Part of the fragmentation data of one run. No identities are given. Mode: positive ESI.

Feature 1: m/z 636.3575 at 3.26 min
strong (>30%): 133.0611 157.1337 86.0979 583.8147 246.1451
medium (5-30%): 199.1079 444.2444 185.1292 584.3141 181.0969 626.3574 129.1031 171.1140 632.3376 226.1547 70.0673 626.8561 323.2081 575.3074 158.1377 312.1895 215.1381 294.1771 187.1431 618.3393 451.3020 519.2881 427.2191

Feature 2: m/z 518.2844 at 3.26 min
strong (>30%): 283.1649 133.0594 129.1022 188.0909 86.0981 157.1328 235.1440 265.1529
medium (5-30%): 311.1601 70.0674 170.0818 212.1299 171.1125 226.1556 181.0974 116.0364 236.1472 284.1712 301.1743 87.0565 187.1443 84.0826 323.2072 206.1030 510.2764 167.1152 293.1500 152.0696

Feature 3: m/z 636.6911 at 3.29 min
strong (>30%): 157.1337 133.0613 86.0975 583.8098 246.1428 444.2435
medium (5-30%): 185.1283 199.1047 181.0961 584.3121 171.1137 129.1038 626.8579 323.2105 626.3541 226.1543 187.1441 468.7674 574.8070 294.1801 575.3069 519.2903 215.1390 631.8449 569.8146 231.0954 591.8306 632.3373

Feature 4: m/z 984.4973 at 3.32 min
strong (>30%): 984.4970
medium (5-30%): 838.4282 524.2696 411.1866 185.0922 839.4312 638.3124 739.3529 820.4185 274.0914 157.0970 525.2730 437.2400 800.4113
weak (<5%): 967.4816 496.2733 461.2334 740.3618 324.1545 329.1819 721.3505 821.4141 454.2274 897.4615 282.1419 966.4868 506.2608 639.3105

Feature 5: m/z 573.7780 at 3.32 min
strong (>30%): 147.0754 130.0503 235.1072
medium (5-30%): 198.0869 265.1183 519.2048 283.1274 489.1956 293.1121 227.1019 324.1537 263.1026 433.1999 537.2137 311.1248 437.2357 246.1434 204.0851 301.1377 424.1945 555.2271 247.1059 551.2814 84.0461 491.2189 442.2009 72.0821 199.1066

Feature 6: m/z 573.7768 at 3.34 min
strong (>30%): 147.0760 130.0493 235.1052 283.1277 265.1173
medium (5-30%): 489.1955 537.2166 519.2056 204.0859 293.1115 263.1025 227.1037 198.0861 551.2811 72.0829 138.0554 437.2317 246.1436 324.1530 433.2012 555.2260 424.1925 131.0527 311.1239 148.0801 520.2075 491.2088 442.2003

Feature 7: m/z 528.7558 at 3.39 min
strong (>30%): 136.0759 227.1123 133.0596 244.1369
medium (5-30%): 407.1985 185.0914 379.2080 157.0972 143.1185 209.1283 246.1439 390.1715 405.1756 130.0490 228.1159 202.1174 348.1560 209.1030 320.1612 133.0315 365.1817 70.0641 256.1396 451.2286 330.1467 147.0747 86.0987 137.0782

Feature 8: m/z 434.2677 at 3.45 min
strong (>30%): 244.1283 147.0760 129.1022 216.1331
medium (5-30%): 130.0496 315.2022 297.1916 353.2176 428.2850 70.0672 369.2488 227.1020 169.1336 254.1495 84.0828 245.1316 256.1635 270.1802 183.1493 198.1241 412.2531 197.1269 211.1439 253.1551 341.2558 181.1338 325.2208 298.1891

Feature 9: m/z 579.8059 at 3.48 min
strong (>30%): 244.1294
medium (5-30%): 147.0765 133.0621 245.1344 222.0898 227.1026 129.1017 444.2408 86.0979 536.2856 181.0978 130.0491 199.1066 246.1408 70.0666 171.1129 294.1820 355.1732
weak (<5%): 354.1776 226.1199 183.1495 252.1029 438.1932 439.2077 84.0824 440.2472 216.1349 205.0592

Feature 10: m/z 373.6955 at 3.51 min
strong (>30%): 110.0719
medium (5-30%): 143.1174 86.0977 136.0760 132.1024 290.1619 308.1722 225.0985 251.1501 179.0941 148.0764 215.0242 197.1032 207.0889 189.1244 111.0759 342.1602 223.1551 197.0121 180.0784 135.0672 166.0589 93.0459
weak (<5%): 223.1061 291.1617 360.1658 261.1625 119.0498

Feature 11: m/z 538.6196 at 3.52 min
strong (>30%): 129.1022 299.2078 136.0753 201.0855 200.1020 84.0824 497.2447 183.1484 281.1961 233.1286 200.1394 480.2174 528.2807 396.2583 528.7834 84.0460
medium (5-30%): 249.1260 226.1166 365.1919 218.1131 282.1815 101.0716 181.1344 183.1119 155.0827 182.1299 271.2111 70.0675

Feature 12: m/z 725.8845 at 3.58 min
strong (>30%): 136.0747 247.1012 186.0856 299.1385 285.1541 158.0916 230.0762 584.8174 268.1631 183.1469
medium (5-30%): 455.1894 188.0651 133.0598 381.2475 129.1013 327.1323 213.0496 211.1432 312.1888 585.3207 86.0976 360.1886 300.1431 509.3412 240.1340 546.2919 101.0697 226.1178

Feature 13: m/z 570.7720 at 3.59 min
strong (>30%): 313.1379 265.1172 295.1268 382.6991 232.0801
medium (5-30%): 314.1406 266.1196 198.1129 421.2515 331.1509 341.1348 383.1973 185.0934 295.1584 470.2351 187.1066 136.0751 293.1123 110.0720 130.0493 296.1297 196.0594 147.0753 70.0673 144.0643 449.2490 269.1218 152.0683

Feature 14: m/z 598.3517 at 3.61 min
strong (>30%): 244.1271 147.0754
medium (5-30%): 245.1300 227.1004 130.0498 129.1020 216.1326
weak (<5%): 416.2100 311.1699 216.0968 101.0720 544.3045 173.1279 70.0669 86.0978 344.1902 201.1217 303.1291 197.1255 226.1167 327.1661 431.2231 169.1321 329.1803 427.2545 84.0820 148.0764 310.2105

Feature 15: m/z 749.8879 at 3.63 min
strong (>30%): 723.3757 722.8740 133.0592 246.1432 708.3683 169.1326 407.1569 268.1643 280.1171 707.8667 86.0976 417.1422 377.1460 136.0740 381.2493 435.1533 197.1263 723.8781 425.1659 586.3049 600.8080 585.2991 600.3041 563.2052 405.1417
medium (5-30%): 585.7999 227.1749 708.8655

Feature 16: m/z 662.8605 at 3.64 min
strong (>30%): 186.0862 285.1537 158.0919 183.1476 211.1427 226.1174 520.7876
medium (5-30%): 312.1888 521.2881 141.0654 268.1275 286.1546 245.1127 257.1582 294.1780 365.1976 187.0891 570.8191 133.0600 199.1081 181.0948 267.1400 401.1717 171.1138 382.2055 197.1278 184.1546 215.1372

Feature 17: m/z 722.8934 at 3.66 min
strong (>30%): 244.1273
medium (5-30%): 147.0749 245.1304 281.1493 696.3785 227.1009 695.8793 251.1382
weak (<5%): 440.2497 680.8741 299.1585 681.3751 309.1449 130.0494 317.1681 246.1336 279.1316 643.3731 70.0666 204.0837 553.3359 537.3733 216.1304 396.1761 713.8889 530.2924 169.1332 559.3127

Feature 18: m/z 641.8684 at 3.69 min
strong (>30%): 244.1274
medium (5-30%): 147.0756 173.1275 245.1309 201.1224 227.1020 130.0488
weak (<5%): 216.0965 86.0976 216.1336 129.1009 101.0705 503.2447 531.7980 245.1831 516.7913 70.0669 303.1297 409.7090 288.1526 631.3350 440.2479 398.2025 530.2900 169.1326 394.7042 416.2103 197.1279

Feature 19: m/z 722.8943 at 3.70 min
strong (>30%): 244.1283
medium (5-30%): 250.1198 147.0757 245.1284 278.1116 246.1420 680.8768 441.1743 136.0747 173.1280 299.1606 217.1159
weak (<5%): 133.0602 204.0882 696.3834 279.1217 440.2523 115.0864 251.1364 227.0993 681.3801 695.8800 292.1259 453.2404 381.2393 509.3394 130.0509 205.0888

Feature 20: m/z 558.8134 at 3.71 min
strong (>30%): 86.0977 101.0713 394.7035 245.1840 409.7092 418.7148 84.0462 395.7108 281.1596 380.7064 395.2057 305.1697 339.1874 132.1017 540.2796 354.1927 410.2125
medium (5-30%): 330.6748 154.0867 296.1643 188.0909 419.2163 354.6894 251.1371 221.1267 136.0749 269.1471 316.6781

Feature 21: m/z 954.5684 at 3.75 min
strong (>30%): 954.5668
weak (<5%): 245.1098 460.1862 327.2180 718.3455 242.1474 297.1561 841.4927 414.2538 846.8919 743.8348 689.2721

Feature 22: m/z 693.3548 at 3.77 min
strong (>30%): 129.1022 386.2011 243.1087 243.1319 240.1340 239.1496 229.0988 693.3547 132.1015 399.2016 244.1285 369.1757 132.0767 201.1047 342.1819 226.0814 371.1897 101.0710 257.1593 197.1275 372.1512 684.8504 355.1219
medium (5-30%): 597.2695 271.1376 684.3506 368.1902 340.1297

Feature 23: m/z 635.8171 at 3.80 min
strong (>30%): 263.1365
medium (5-30%): 626.8113 609.3010 608.8012 555.2905 110.0719 264.1387 272.1628 400.1996 627.3104 244.1259 197.1279 554.7850 192.0641 618.3094 235.1198 593.7908 609.8015 129.1012 101.0733 305.1473 599.7962 434.2264 555.7968 494.2737 220.0635 251.1437 353.1774

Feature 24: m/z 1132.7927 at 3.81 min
strong (>30%): 274.0903 292.1002
medium (5-30%): 204.0870 126.0549 186.0771 495.1810 138.0529 366.1370 197.0428 247.1277 256.0826 275.0907 179.0337 168.0656 657.2356 167.0358 185.1291 151.0399 732.4052 144.0620 148.0615 640.3521
weak (<5%): 121.0291 293.1016 196.0613 996.0527 157.1327 581.2758

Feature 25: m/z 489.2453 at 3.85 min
strong (>30%): 403.1750 272.1340 166.0846 120.0817 315.1752
medium (5-30%): 375.1789 404.1773 255.1080 101.0704 237.1240 188.0945 112.0846 227.1090 273.1368 386.1473 358.1513 70.0678 183.1472 155.0810 293.1581 84.0457 183.1226 129.1017 213.0855 376.1831 167.0882 154.0969 200.1471

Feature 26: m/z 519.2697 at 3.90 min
strong (>30%): 387.2701 279.1323 175.1181 500.3538 309.1458 86.0977 327.1572 288.2044 201.1230 226.1189 491.7855 271.1755 196.1085 129.1004
medium (5-30%): 185.1646 212.1264 291.1368 337.1453 388.2747 458.9315 84.0822 477.7877 198.1255 307.1303 311.2077 501.3564 258.1063 84.0459

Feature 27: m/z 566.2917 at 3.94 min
strong (>30%): 284.1234 336.1534 306.1447 435.2248 247.1288 148.0606 405.2122 354.1645 86.0978 318.1439 397.2073 155.0818 453.2308 372.1746
medium (5-30%): 308.1594 326.1686 471.2458 285.1258 256.1298 406.2144 136.0753 102.0547 230.1372 130.0524 436.2288 454.2405 72.0837 84.0463

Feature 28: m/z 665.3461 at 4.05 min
strong (>30%): 233.1282 261.1237 424.1835 120.0807 187.1064
medium (5-30%): 233.1631 129.1023 495.2219 405.2130 623.3242 136.0739 535.2695 234.1325 262.1301 261.1560 425.1886 130.0493 70.0678 405.7097 624.3304 226.1539 363.2045 535.7705 217.1361 549.3041 496.2315 486.7451 328.1656

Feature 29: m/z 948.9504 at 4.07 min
strong (>30%): 498.1977 351.1269 840.9042 321.1206 333.1192 611.2822 187.1068 825.3987 840.4045 369.1405 129.1023 581.2709 468.1862 841.4109 825.9056 261.1229 516.2076 233.1266 499.2013 826.4011 390.1757 424.1875 495.2228 243.1078 921.9356 921.4359 315.2030
medium (5-30%): 480.1900

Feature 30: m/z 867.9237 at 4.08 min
strong (>30%): 129.1024 187.1073 261.1228 351.1287 840.4048 424.1854 498.1971 321.1190 840.9079 468.1874 233.1278 623.3163 611.2814 369.1391 243.1084 495.2242 581.2706 825.9036 841.4087 390.1749 315.2019 136.0756 825.4018 244.1283 200.1390 333.1183 809.4191 516.2076

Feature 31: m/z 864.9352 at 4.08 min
strong (>30%): 129.1021 187.1075 840.4073 261.1224 351.1295 498.1977 424.1865 321.1188 840.9077 369.1393 825.4016 623.3169 468.1876 611.2801 495.2220 233.1283 581.2704 243.1077 315.2018 136.0758 390.1754 809.4187 244.1279 333.1177 200.1387 825.9035 516.2072
medium (5-30%): 841.4037

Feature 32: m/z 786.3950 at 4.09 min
strong (>30%): 243.1077 390.1754 261.1223
medium (5-30%): 132.0765 233.1273 424.1852 226.0812 244.1254 187.1069 495.2213 129.1018 391.1783 623.3163 503.2592 373.1501 136.0756 120.0808 217.1329 315.2015 245.1285 215.1133 235.1427 425.1873 755.3358 262.1256 624.3205 209.0543 521.2365

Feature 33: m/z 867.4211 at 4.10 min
strong (>30%): 129.1021 187.1072 261.1224 369.1395 351.1290 498.1964 840.9078 321.1180 424.1850 840.4065 623.3156 611.2813 495.2226 581.2690 233.1279 825.9011 468.1869 333.1182 315.2006 841.4046 136.0755 243.1076 825.4019 200.1385
medium (5-30%): 390.1757 480.1856 244.1268 516.2069

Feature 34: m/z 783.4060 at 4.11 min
strong (>30%): 243.1078 390.1761 261.1219 244.1268
medium (5-30%): 424.1848 132.0766 226.0815 233.1273 495.2223 187.1071 623.3170 129.1022 503.2605 217.1328 136.0756 245.1285 391.1802 373.1488 120.0805 235.1427 652.3411 755.3342 315.2005 215.1140 263.1372 209.0553 521.2382 200.1381

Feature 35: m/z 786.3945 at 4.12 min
strong (>30%): 243.1077 390.1754 261.1223 244.1257
medium (5-30%): 233.1273 132.0763 424.1834 226.0807 187.1073 391.1779 495.2204 623.3155 129.1018 136.0748 217.1333 373.1482 503.2579 120.0810 245.1266 315.2000 235.1430 215.1126 425.1876 262.1256 624.3231 363.1977 521.2351 200.1376

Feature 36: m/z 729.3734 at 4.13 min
strong (>30%): 261.1221 248.1381 233.1270 276.1343 187.1070 231.1118 129.1018 424.1837 389.2151 495.2245
medium (5-30%): 623.3181 136.0742 258.1228 230.1275 372.1914 186.0916 203.1171 120.0795 390.2168 200.1368 277.1361 371.2027 249.1394 405.2132 262.1246 315.2012 363.1970 535.2635

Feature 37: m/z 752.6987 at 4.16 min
strong (>30%): 341.1805 244.1288
medium (5-30%): 120.0821 342.1833 147.0751 395.2285 670.2767 517.2296 622.2880 245.1311 278.1494 246.1243 559.2440 367.2326 235.1213 110.0724 363.1706 622.8042 542.2142 669.3669 274.1199 343.1903 402.2292 526.2615 296.1578 516.7181 160.0969 301.1799

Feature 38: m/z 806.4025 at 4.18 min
strong (>30%): 245.1131 489.2338
medium (5-30%): 217.1328 341.1810 806.4053 490.2369 560.2734 247.1418 246.1145 392.1840 562.3010 219.1473 318.1821 120.0811 415.2311 534.3016 316.1603 169.0962 244.1257
weak (<5%): 342.1914 395.2278 288.1697 393.1869 420.2238 147.0776 561.2749 296.1578 491.2440

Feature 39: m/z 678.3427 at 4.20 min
strong (>30%): 120.0810 227.1015 297.1587 264.1213 327.1696 345.1788 217.1339 219.1472 396.1906 129.1015 326.1681 199.1069 169.0968 245.1284 426.2027 247.1432 70.0673 444.2096
medium (5-30%): 228.1026 471.2225 325.1568 596.3163 355.1637 133.0604 373.1772 198.1107 670.3245 141.1006

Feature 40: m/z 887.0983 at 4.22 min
strong (>30%): 341.1809 244.1291
medium (5-30%): 342.1828 395.2290 245.1319 488.2478 120.0812 526.2709 147.0745 673.3328
weak (<5%): 351.2024 377.2200 195.1144 343.1838 498.2776 296.1518 489.2618 227.1032 167.1149 367.2182 796.8793 363.1760 70.0694

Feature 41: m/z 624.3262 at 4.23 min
strong (>30%): 622.0276
medium (5-30%): 540.0043 120.0809 345.1806 227.1017 129.1023
weak (<5%): 264.1217 477.9886 558.0146 297.1581 217.1325 219.1489 327.1701 444.2137 396.1910 199.1072 186.1233 393.9691 240.1333 475.9909 326.1696 426.2029 169.0968 455.9845 245.1280 413.9749 133.0611 415.9717

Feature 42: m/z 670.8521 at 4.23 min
strong (>30%): 201.1227 634.3304 173.1281 300.1920 270.1179
medium (5-30%): 136.0755 217.1319 635.3309 337.2231 502.2759 365.2150 480.2550 110.0718 202.1252 521.2565 245.1280 439.7281 537.2744 521.7625 617.3030 261.1235 235.1450 474.2798 120.0804 301.1931 520.2889 463.2528 155.0839

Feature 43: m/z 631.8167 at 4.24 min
strong (>30%): 230.1121
medium (5-30%): 337.2224 120.0796 365.2158 343.1634 70.0669 371.1540 213.0842 361.1772 399.2037 245.1243 183.1506 217.1331 609.3387 231.1131 219.1468 133.0641 341.1533 155.0818 389.1674 263.1328 216.1244 338.2269 127.0870 585.2653 345.1813 315.1638 180.1016

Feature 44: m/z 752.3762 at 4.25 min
strong (>30%): 341.1814 244.1288
medium (5-30%): 342.1832 245.1316 670.2735 296.1616 516.7224 147.0770 263.1340 278.1465 395.2291 517.2256 270.1196 621.7986 622.7825 526.2590 670.8229 367.2321 673.3328 120.0850 377.2086 542.2154 634.3265 514.2252 622.2880 217.1340 396.2311 110.0759

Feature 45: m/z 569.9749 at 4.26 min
strong (>30%): 120.0812 219.1492 227.1022
medium (5-30%): 217.1336 129.1024 247.1430 199.1072 169.0972 326.1709 141.1027 245.1279 186.1234 121.0843 240.1339 70.0674 220.1523 333.1915 133.0609 218.1360 228.1053
weak (<5%): 462.2328 72.0834 374.1712 473.2373 360.2229 248.1478 316.1660 315.1662

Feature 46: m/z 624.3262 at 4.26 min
strong (>30%): 622.0280
medium (5-30%): 540.0050
weak (<5%): 558.0165 477.9892 475.9930 393.9706 455.9855 415.9718 413.9778 120.0815 331.9532 317.1495 541.0108 269.1279 227.1014 351.9589 345.1795

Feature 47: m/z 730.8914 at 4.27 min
strong (>30%): 136.0760 339.2024
medium (5-30%): 231.1705 235.1446 263.1401 101.0722 137.0794 246.1325 507.7674 264.1368 183.1484 292.1313 502.2641 606.8082 483.2603 340.2046 694.3361 729.3505 525.2715 211.1433 693.3348 84.0457 120.0804 507.2625 534.2752 513.2690 394.2296 426.2322

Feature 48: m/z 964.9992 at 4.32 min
strong (>30%): 244.1302 408.2144
medium (5-30%): 309.1460 378.2045 955.9958 327.1564 955.4926 426.2256 245.1322 299.1616 279.1364 956.4941 444.2365 345.1681 571.2804 281.1513 317.1720 652.3445 937.4819 541.2682 733.8792 147.0784 251.1400 409.2194 937.9827 652.8459 734.3800 300.1906

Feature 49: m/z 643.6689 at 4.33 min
strong (>30%): 333.0643 244.1295
medium (5-30%): 334.0680 299.1626 327.1574 147.0775 281.1515 279.1353 309.1446 245.1325 408.2126 426.2253 378.2051 251.1425 317.1710 120.0802 335.0659 217.1357 110.0732 337.2249
weak (<5%): 70.0680 252.1097 136.0755 502.2794 263.1414 227.1043 444.2395 204.0880

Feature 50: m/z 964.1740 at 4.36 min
strong (>30%): 261.1243 129.1034 233.1285 187.1086 136.0759 424.1867 623.3196 495.2239 809.4189 299.1398 781.4133 780.9126 911.4933 315.2038 854.4482 883.4368 327.1354 455.1932 357.1523 535.2700
medium (5-30%): 583.2573 549.3007 854.9530 244.1289 268.1678 755.3415 243.1092 781.9164

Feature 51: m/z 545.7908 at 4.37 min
strong (>30%): 120.0816 403.1767
medium (5-30%): 272.1346 293.1637 279.1711 404.1796 315.1783 375.1806 121.0843 255.1088 371.1909 101.0725 191.1198 183.1505 202.0931 132.1019 500.2276 188.0945 227.1138 219.1116 386.1499 358.1550 371.6921 147.0756 70.0676 84.0474 307.1603 405.1773

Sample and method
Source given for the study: food metagenome
MS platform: maXis
Study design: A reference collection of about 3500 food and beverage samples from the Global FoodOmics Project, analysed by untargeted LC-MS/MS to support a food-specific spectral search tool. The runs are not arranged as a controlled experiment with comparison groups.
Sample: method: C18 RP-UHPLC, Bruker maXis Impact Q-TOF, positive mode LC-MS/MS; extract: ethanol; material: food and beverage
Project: Global Foodomics dataset 3500
